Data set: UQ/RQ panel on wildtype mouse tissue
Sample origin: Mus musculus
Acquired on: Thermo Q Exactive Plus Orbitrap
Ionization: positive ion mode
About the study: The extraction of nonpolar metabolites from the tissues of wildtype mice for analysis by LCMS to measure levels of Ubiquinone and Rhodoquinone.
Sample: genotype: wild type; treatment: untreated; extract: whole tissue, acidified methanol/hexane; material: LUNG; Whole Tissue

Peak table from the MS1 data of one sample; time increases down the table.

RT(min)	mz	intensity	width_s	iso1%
5.73	836.573	6.9e4	139	-
5.73	801.594	5.6e4	19	-
5.73	743.433	5.5e4	17	-
5.73	723.467	4.3e4	22	-
5.73	906.655	3.9e4	20	-
5.73	845.627	3.8e4	6	-
5.73	777.577	3.0e4	49	-
5.73	856.632	3.0e4	7	-
5.73	755.570	3.0e4	4	-
5.73	924.623	2.9e4	22	-
5.73	763.504	2.8e4	15	-
5.73	877.598	2.7e4	13	-
5.73	963.746	2.7e4	6	-
5.73	849.567	2.6e4	6	-
5.73	958.697	2.5e4	12	-
5.73	703.512	2.4e4	8	-
5.73	828.624	2.4e4	4	-
5.74	905.667	6.5e4	4	-
5.74	796.517	5.1e4	6	-
5.74	837.567	4.2e4	4	-
5.74	737.476	3.9e4	5	-
5.74	842.697	3.7e4	8	-
5.74	954.734	3.7e4	10	-
5.74	675.487	3.2e4	6	-
5.74	789.523	2.9e4	7	-
5.74	672.538	2.3e4	7	-
5.75	859.706	3.9e4	15	-
5.75	761.580	2.8e4	7	-
5.75	728.414	2.3e4	18	-
5.76	799.582	4.7e4	6	-
5.76	721.488	3.8e4	86	-
5.76	829.621	3.7e4	23	-
5.76	749.528	3.3e4	42	-
5.76	874.677	3.2e4	10	-
5.76	609.357	2.7e4	26	-
5.76	745.534	2.6e4	15	-
5.76	810.544	2.5e4	17	-
5.77	947.808	6.9e4	7	68
5.77	890.639	6.5e4	6	-
5.77	727.389	6.0e4	7	-
5.77	796.538	4.9e4	10	-
5.77	837.571	4.4e4	20	-
5.77	950.669	4.4e4	5	-
5.77	753.486	4.3e4	6	-
5.77	932.667	4.3e4	31	-
5.77	666.447	3.4e4	21	-
5.77	700.410	3.3e4	59	-
5.77	765.513	3.3e4	56	-
5.77	684.387	3.2e4	20	-
5.77	671.455	3.2e4	13	-
5.77	650.434	3.1e4	32	-
5.77	658.509	3.1e4	82	-
5.77	994.681	3.0e4	27	-
5.77	790.535	3.0e4	13	-
5.77	695.444	2.9e4	33	-
5.77	846.623	2.9e4	7	-
5.77	705.507	2.8e4	25	-
5.77	809.531	2.7e4	11	-
5.77	807.532	2.7e4	10	-
5.77	983.668	2.7e4	9	-
5.77	985.697	2.6e4	5	-
5.77	972.749	2.5e4	11	-
5.77	726.588	2.5e4	7	-
5.77	796.649	2.4e4	30	-
5.77	874.664	2.4e4	6	-
5.77	746.526	2.4e4	20	-
5.78	636.667	6.5e4	6	42
5.78	610.515	4.6e4	5	33
5.78	803.613	3.5e4	26	-
5.78	702.538	3.1e4	29	-
5.78	750.510	2.3e4	5	-
5.79	873.701	5.5e4	6	-
5.79	647.465	5.3e4	13	-
5.79	764.520	3.3e4	36	-
5.79	847.631	3.3e4	11	-
5.79	786.604	3.2e4	4	-
5.79	761.601	2.6e4	3	-
5.79	767.484	2.5e4	6	-
5.79	812.635	2.5e4	16	-
5.80	949.657	5.7e4	22	-
5.80	930.702	3.8e4	10	-
5.80	667.401	3.3e4	24	41
5.80	785.581	3.3e4	6	-
5.80	880.755	3.2e4	11	-
5.80	833.415	2.6e4	8	-
5.80	804.603	2.3e4	78	-
5.82	821.597	2.5e4	22	-
5.83	678.678	4.0e4	8	-
5.83	959.698	3.6e4	30	71
5.83	801.615	3.5e4	5	-
5.84	648.410	2.6e4	6	-
5.85	660.670	5.3e4	7	44
5.86	819.730	3.9e4	5	49
5.86	961.699	3.0e4	15	-
5.87	851.725	3.7e4	9	-
5.88	797.679	5.1e4	6	72
5.88	792.707	4.8e4	6	29
5.88	879.744	2.9e4	8	-
5.89	877.734	5.2e4	9	-
5.89	688.510	2.8e4	4	-
